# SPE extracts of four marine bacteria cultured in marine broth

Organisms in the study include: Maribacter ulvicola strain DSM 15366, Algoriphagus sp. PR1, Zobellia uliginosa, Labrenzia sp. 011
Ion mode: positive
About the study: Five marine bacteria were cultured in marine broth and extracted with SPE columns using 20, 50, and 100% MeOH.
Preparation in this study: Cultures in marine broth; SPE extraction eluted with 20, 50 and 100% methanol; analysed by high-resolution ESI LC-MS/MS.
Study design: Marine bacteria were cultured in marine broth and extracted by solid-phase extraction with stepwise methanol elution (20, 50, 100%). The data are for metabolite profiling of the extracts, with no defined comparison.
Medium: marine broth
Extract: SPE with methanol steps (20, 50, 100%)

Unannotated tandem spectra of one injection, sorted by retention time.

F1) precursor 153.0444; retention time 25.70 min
- 133.032:4.4
- 132.035:5.3
- 121.023:2.6
- 117.959:2.1
- 113.016:3.9
- 112.018:100.0
- 111.020:53.1
- 101.011:2.3
- 100.015:3.4
- 89.002:4.1
- 88.005:2.6

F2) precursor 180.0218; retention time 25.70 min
- 169.977:6.2
- 155.975:8.1
- 154.990:12.2
- 139.988:100.0
- 139.040:6.6
- 139.018:6.0
- 138.102:6.7
- 131.974:4.1
- 121.065:13.3
- 116.972:27.4
- 113.964:9.8
- 98.961:5.3
- 97.992:8.6
- 56.966:11.5

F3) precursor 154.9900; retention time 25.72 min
- 154.990:15.9
- 135.031:4.7
- 134.032:8.9
- 131.974:5.0
- 123.022:7.6
- 122.022:8.9
- 114.091:38.2
- 114.017:78.1
- 113.964:18.3
- 113.017:100.0
- 102.011:5.2
- 99.006:7.1
- 91.001:5.0
- 72.938:4.7

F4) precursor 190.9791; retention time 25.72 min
- 190.979:13.2
- 169.045:7.1
- 167.998:3.4
- 151.035:59.6
- 146.980:39.0
- 146.030:7.0
- 145.985:6.9
- 144.982:100.0
- 128.019:33.7
- 123.964:14.2
- 121.966:42.2
- 110.009:4.2
- 105.963:17.2
- 103.956:3.8

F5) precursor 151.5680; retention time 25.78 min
- 131.974:2.9
- 113.964:10.0
- 111.020:73.9
- 110.020:100.0
- 99.014:3.0
- 88.005:3.4
- 87.004:9.9
- 77.999:2.8

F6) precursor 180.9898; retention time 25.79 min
- 180.990:2.3
- 154.990:4.6
- 140.994:2.4
- 139.988:100.0
- 139.041:3.3
- 139.017:2.5
- 121.065:7.8
- 116.972:32.6
- 113.964:4.6
- 98.961:5.9
- 97.992:3.5
- 56.966:5.5

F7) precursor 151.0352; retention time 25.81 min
- 131.974:3.0
- 113.964:9.3
- 111.020:16.0
- 110.020:100.0
- 109.023:2.3
- 99.014:2.5
- 87.004:9.8
- 77.999:2.2

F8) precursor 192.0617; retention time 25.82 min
- 192.062:17.0
- 169.045:11.3
- 152.037:7.6
- 151.035:100.0
- 146.980:60.8
- 146.030:14.8
- 142.033:2.4
- 128.019:56.7
- 123.965:35.0
- 110.009:8.2
- 107.960:5.4
- 105.963:10.0
- 105.954:2.7
- 100.025:5.4

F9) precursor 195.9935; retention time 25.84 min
- 195.992:5.6
- 182.985:11.0
- 178.990:16.9
- 172.977:6.0
- 166.991:10.1
- 154.990:100.0
- 153.959:6.8
- 141.959:5.9
- 131.974:36.3
- 125.964:11.9
- 113.964:73.8
- 89.060:8.0
- 84.960:5.2
- 72.938:6.4

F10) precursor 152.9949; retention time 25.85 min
- 133.032:3.6
- 132.035:5.6
- 121.023:3.3
- 120.026:3.5
- 115.964:3.1
- 113.017:3.0
- 112.018:89.4
- 111.020:100.0
- 101.012:2.2
- 100.015:4.0
- 98.008:2.1
- 97.010:3.5
- 89.002:4.0
- 88.005:5.9

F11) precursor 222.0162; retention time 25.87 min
- 198.978:57.5
- 181.988:25.4
- 180.990:100.0
- 180.101:29.2
- 175.962:12.1
- 158.972:7.0
- 157.974:32.6
- 153.980:6.1
- 152.995:19.5
- 140.962:10.7
- 139.963:43.2
- 138.091:11.9
- 121.065:48.3
- 111.968:28.6

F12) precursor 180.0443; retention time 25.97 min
- 169.977:22.2
- 154.990:28.1
- 139.988:100.0
- 139.041:21.3
- 139.018:27.7
- 138.091:9.1
- 128.951:13.8
- 121.065:45.9
- 116.972:34.8
- 116.002:14.4
- 113.964:21.0
- 100.076:9.4
- 97.992:36.5
- 56.966:51.6

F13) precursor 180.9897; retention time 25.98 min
- 180.990:2.3
- 154.990:7.6
- 153.139:5.9
- 152.994:3.5
- 140.060:4.0
- 139.988:100.0
- 139.041:7.3
- 139.018:8.4
- 121.065:14.5
- 116.972:29.3
- 113.964:5.2
- 98.962:5.0
- 97.992:6.4
- 56.966:14.7

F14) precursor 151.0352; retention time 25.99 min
- 131.974:3.5
- 113.964:10.3
- 111.020:13.2
- 110.020:100.0
- 109.023:2.5
- 99.014:3.2
- 87.004:12.2
- 77.999:2.6

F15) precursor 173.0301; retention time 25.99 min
- 173.030:29.3
- 152.069:5.9
- 150.014:21.4
- 148.977:18.0
- 145.035:7.8
- 140.060:20.3
- 132.004:8.4
- 131.055:100.0
- 130.966:13.8
- 122.020:8.0
- 120.049:8.4
- 117.044:19.8
- 108.039:40.0
- 99.034:7.8

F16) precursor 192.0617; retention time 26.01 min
- 192.061:17.7
- 169.046:15.1
- 168.025:12.8
- 151.035:100.0
- 151.005:13.1
- 146.980:66.7
- 146.030:20.2
- 139.982:5.7
- 128.019:74.1
- 123.965:42.6
- 110.009:10.2
- 107.960:5.5
- 105.963:5.4
- 105.070:9.4

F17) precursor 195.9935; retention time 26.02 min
- 195.993:7.4
- 182.985:7.2
- 178.991:11.8
- 166.991:6.9
- 154.990:100.0
- 141.958:3.7
- 133.086:5.5
- 131.974:33.0
- 130.087:3.4
- 125.964:7.6
- 113.964:66.7
- 89.060:16.2
- 84.960:3.3
- 72.938:4.5

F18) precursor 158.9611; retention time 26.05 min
- 154.990:27.5
- 141.018:11.0
- 139.041:100.0
- 138.044:8.0
- 131.974:24.3
- 118.048:4.2
- 117.028:4.3
- 116.025:10.9
- 113.964:21.6
- 108.023:4.2
- 106.992:3.9
- 100.076:99.6
- 98.060:3.8
- 76.040:4.0

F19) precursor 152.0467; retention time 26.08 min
- 132.035:2.7
- 120.026:3.8
- 115.964:2.4
- 113.964:3.5
- 112.018:11.1
- 111.020:100.0
- 110.020:25.8
- 100.015:2.4
- 99.014:6.3
- 97.010:3.2
- 88.024:2.3
- 88.005:5.9
- 87.004:4.0

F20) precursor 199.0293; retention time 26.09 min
- 199.029:19.8
- 176.972:32.1
- 176.013:55.1
- 169.977:61.5
- 158.961:89.1
- 158.003:98.7
- 153.956:16.7
- 148.018:23.3
- 146.961:42.5
- 135.945:22.2
- 130.008:17.7
- 128.951:100.0
- 125.003:50.8
- 106.992:32.4

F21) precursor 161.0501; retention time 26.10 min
- 161.050:100.0
- 140.059:1.2
- 138.034:54.4
- 120.045:5.9
- 120.023:5.4
- 120.015:1.5
- 100.076:1.3
- 99.042:1.2
- 97.029:1.8
- 88.023:1.1
- 60.045:1.2

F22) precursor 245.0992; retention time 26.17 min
- 245.099:13.4
- 222.977:7.7
- 217.998:78.8
- 204.967:56.2
- 199.988:10.3
- 194.982:35.4
- 176.972:100.0
- 174.976:5.0
- 169.977:9.3
- 158.961:3.3
- 155.998:5.4
- 146.961:10.0
- 132.982:5.4
- 128.951:17.2

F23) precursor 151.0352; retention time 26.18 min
- 131.974:4.1
- 113.964:10.7
- 111.020:12.0
- 110.020:100.0
- 109.023:2.3
- 99.014:3.7
- 87.004:14.2
- 77.999:2.9

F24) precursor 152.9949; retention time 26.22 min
- 133.033:2.9
- 132.035:5.5
- 121.023:5.3
- 120.026:5.5
- 115.964:3.8
- 112.018:92.3
- 111.020:100.0
- 101.012:3.5
- 100.015:5.5
- 98.008:3.5
- 97.010:5.1
- 89.002:6.4
- 88.024:3.9
- 88.005:8.5

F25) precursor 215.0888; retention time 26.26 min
- 215.089:100.0
- 197.993:7.0
- 192.987:33.8
- 192.967:13.3
- 178.991:18.5
- 174.976:79.5
- 174.954:23.8
- 173.078:12.1
- 172.977:7.0
- 172.956:13.6
- 151.938:12.9
- 149.940:12.0
- 126.956:15.1
- 125.964:15.8

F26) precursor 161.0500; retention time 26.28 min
- 161.050:100.0
- 138.034:63.9
- 120.044:3.4
- 120.023:4.1
- 100.076:1.4
- 97.029:3.4

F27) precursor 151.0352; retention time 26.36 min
- 131.974:4.9
- 113.964:11.6
- 111.020:12.0
- 110.020:100.0
- 109.023:2.4
- 99.014:4.2
- 96.010:2.1
- 87.004:18.8
- 77.999:3.5

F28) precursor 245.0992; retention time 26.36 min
- 245.099:14.1
- 222.977:6.7
- 217.998:60.0
- 204.967:52.9
- 199.988:7.1
- 194.982:33.9
- 176.972:100.0
- 174.976:3.5
- 169.977:6.1
- 158.961:3.6
- 155.998:4.2
- 146.961:8.0
- 132.982:6.2
- 128.951:16.3

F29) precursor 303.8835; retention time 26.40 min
- 303.883:41.4
- 286.024:13.4
- 280.867:36.9
- 276.897:37.7
- 276.041:45.8
- 258.030:11.5
- 253.880:24.4
- 249.910:28.5
- 244.997:100.0
- 231.900:23.6
- 226.894:40.3
- 208.883:28.6
- 173.014:34.4
- 98.061:24.1

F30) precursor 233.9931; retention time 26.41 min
- 216.044:10.1
- 216.003:9.7
- 215.090:5.6
- 209.983:7.8
- 206.019:63.7
- 205.998:100.0
- 194.023:10.2
- 193.097:9.3
- 191.971:27.6
- 188.009:7.5
- 187.987:5.8
- 176.014:36.1
- 151.976:10.4
- 101.015:6.3

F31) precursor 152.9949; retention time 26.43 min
- 133.032:2.8
- 132.035:4.1
- 121.023:6.9
- 120.026:6.9
- 115.964:4.3
- 112.018:94.1
- 111.020:100.0
- 101.011:3.4
- 100.015:6.7
- 98.008:4.3
- 97.010:6.2
- 89.002:6.9
- 88.024:5.5
- 88.005:9.8

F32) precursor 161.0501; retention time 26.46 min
- 161.050:100.0
- 143.039:2.6
- 138.034:70.0
- 120.045:3.0
- 120.024:5.8
- 99.042:2.2

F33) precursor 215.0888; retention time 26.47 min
- 215.089:100.0
- 197.993:4.5
- 192.987:27.2
- 192.967:19.4
- 178.991:10.5
- 174.977:77.4
- 174.955:15.1
- 173.078:11.6
- 172.976:4.4
- 151.938:9.7
- 146.060:7.9
- 126.955:14.7
- 125.964:4.9
- 90.948:8.7

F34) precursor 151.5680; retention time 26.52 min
- 131.974:6.5
- 120.026:2.7
- 113.964:14.5
- 111.020:58.6
- 110.020:100.0
- 99.014:6.1
- 97.010:3.0
- 96.010:2.6
- 89.060:2.4
- 88.024:3.5
- 88.005:5.0
- 87.004:23.0
- 77.999:4.0

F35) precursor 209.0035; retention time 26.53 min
- 209.001:9.8
- 190.004:10.7
- 185.987:17.1
- 167.976:11.5
- 167.118:4.6
- 167.013:49.5
- 166.988:5.8
- 162.008:4.6
- 157.993:5.1
- 143.997:43.7
- 125.986:39.6
- 102.970:12.5
- 87.045:4.5
- 84.960:100.0

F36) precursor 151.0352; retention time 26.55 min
- 131.974:6.0
- 113.964:13.5
- 111.020:11.5
- 110.020:100.0
- 109.023:2.1
- 99.014:5.1
- 96.010:2.5
- 89.060:2.4
- 87.004:22.6
- 77.999:4.1

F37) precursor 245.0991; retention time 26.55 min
- 245.099:16.1
- 222.977:7.8
- 217.998:53.3
- 204.966:56.8
- 199.987:8.5
- 194.982:38.8
- 176.972:100.0
- 174.976:3.1
- 169.977:6.1
- 155.997:4.3
- 146.961:8.7
- 132.982:5.7
- 128.951:16.6
- 114.972:3.0

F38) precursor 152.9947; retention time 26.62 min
- 132.035:3.5
- 121.023:7.0
- 120.026:7.0
- 115.964:3.9
- 112.018:92.1
- 111.020:100.0
- 101.011:4.5
- 100.015:8.6
- 98.008:5.7
- 97.029:3.2
- 97.010:8.4
- 89.002:8.3
- 88.024:7.7
- 88.005:11.5

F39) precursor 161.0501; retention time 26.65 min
- 161.050:100.0
- 138.034:85.2
- 120.081:2.6
- 120.023:6.1

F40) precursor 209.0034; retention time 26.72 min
- 209.001:17.8
- 190.003:9.6
- 185.987:30.3
- 169.046:6.9
- 167.977:15.0
- 167.013:49.5
- 166.987:6.1
- 162.007:6.2
- 157.992:12.0
- 143.997:50.1
- 125.986:40.3
- 102.971:14.9
- 87.044:6.0
- 84.960:100.0

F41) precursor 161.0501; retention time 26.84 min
- 161.050:100.0
- 138.034:89.4
- 120.081:1.9
- 120.024:5.5

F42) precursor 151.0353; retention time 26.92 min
- 131.974:8.9
- 113.964:19.1
- 111.020:16.4
- 110.020:100.0
- 99.014:7.7
- 98.014:2.1
- 96.010:6.0
- 89.060:7.8
- 88.005:2.3
- 87.005:38.5
- 77.999:6.6

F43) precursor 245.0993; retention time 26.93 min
- 245.099:19.5
- 222.977:8.0
- 217.998:45.2
- 204.967:52.7
- 199.987:5.3
- 194.982:37.1
- 176.972:100.0
- 174.977:3.8
- 169.977:3.8
- 158.961:3.5
- 155.998:4.0
- 146.961:8.8
- 132.982:6.5
- 128.951:15.1

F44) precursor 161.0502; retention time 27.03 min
- 161.050:88.2
- 138.034:100.0
- 120.081:4.8
- 120.023:6.2
- 120.015:2.1
- 117.044:3.3
- 97.029:2.1

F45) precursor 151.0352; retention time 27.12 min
- 131.974:10.5
- 113.964:21.8
- 111.020:22.9
- 110.060:2.1
- 110.020:100.0
- 99.014:10.1
- 98.014:2.4
- 97.010:4.1
- 96.010:7.0
- 89.060:14.7
- 88.024:2.9
- 88.005:4.0
- 87.005:50.5
- 77.999:7.4

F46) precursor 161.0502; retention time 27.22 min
- 161.050:88.9
- 138.034:100.0
- 120.081:5.3
- 120.023:7.4

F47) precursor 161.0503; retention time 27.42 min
- 161.050:63.9
- 138.034:100.0
- 137.987:2.5
- 120.081:2.6
- 120.023:5.8

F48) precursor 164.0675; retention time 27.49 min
- 123.100:2.3
- 122.097:77.2
- 106.073:3.8
- 105.070:100.0

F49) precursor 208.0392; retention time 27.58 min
- 190.003:42.5
- 185.987:51.5
- 184.953:7.6
- 167.977:26.3
- 167.012:25.3
- 166.988:30.7
- 162.007:12.9
- 157.993:13.1
- 148.977:18.4
- 143.997:84.0
- 125.986:37.3
- 102.970:21.0
- 89.060:13.6
- 84.960:100.0

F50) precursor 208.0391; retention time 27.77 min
- 190.003:42.6
- 185.988:52.2
- 184.992:10.5
- 167.977:29.8
- 167.012:17.7
- 166.988:21.1
- 162.008:13.3
- 157.993:11.6
- 148.977:15.3
- 143.997:74.1
- 125.986:29.2
- 102.971:24.7
- 89.060:14.4
- 84.960:100.0

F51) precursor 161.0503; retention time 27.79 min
- 161.050:49.7
- 138.034:100.0
- 137.987:2.5
- 120.023:5.2
- 117.045:2.1
- 102.092:3.1
- 97.029:6.6

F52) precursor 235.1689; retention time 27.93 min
- 235.169:16.6
- 217.998:7.8
- 208.014:100.0
- 194.982:14.6
- 190.003:16.7
- 176.972:31.8
- 166.988:7.7
- 148.976:5.3
- 146.961:2.4
- 128.951:3.9
- 109.028:11.1
- 101.060:3.0
- 81.034:4.1

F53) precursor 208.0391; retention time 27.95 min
- 190.003:28.7
- 185.988:40.4
- 184.969:8.0
- 167.977:24.8
- 167.011:12.0
- 166.988:33.5
- 162.007:6.9
- 157.993:14.7
- 148.977:18.8
- 143.997:50.7
- 125.986:24.2
- 102.971:16.7
- 89.060:9.8
- 84.960:100.0

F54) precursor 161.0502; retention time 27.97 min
- 161.050:50.5
- 138.034:100.0
- 137.987:3.1
- 120.081:2.4
- 120.023:7.1
- 117.044:2.2
- 102.092:2.2
- 100.076:2.1
- 97.029:3.4
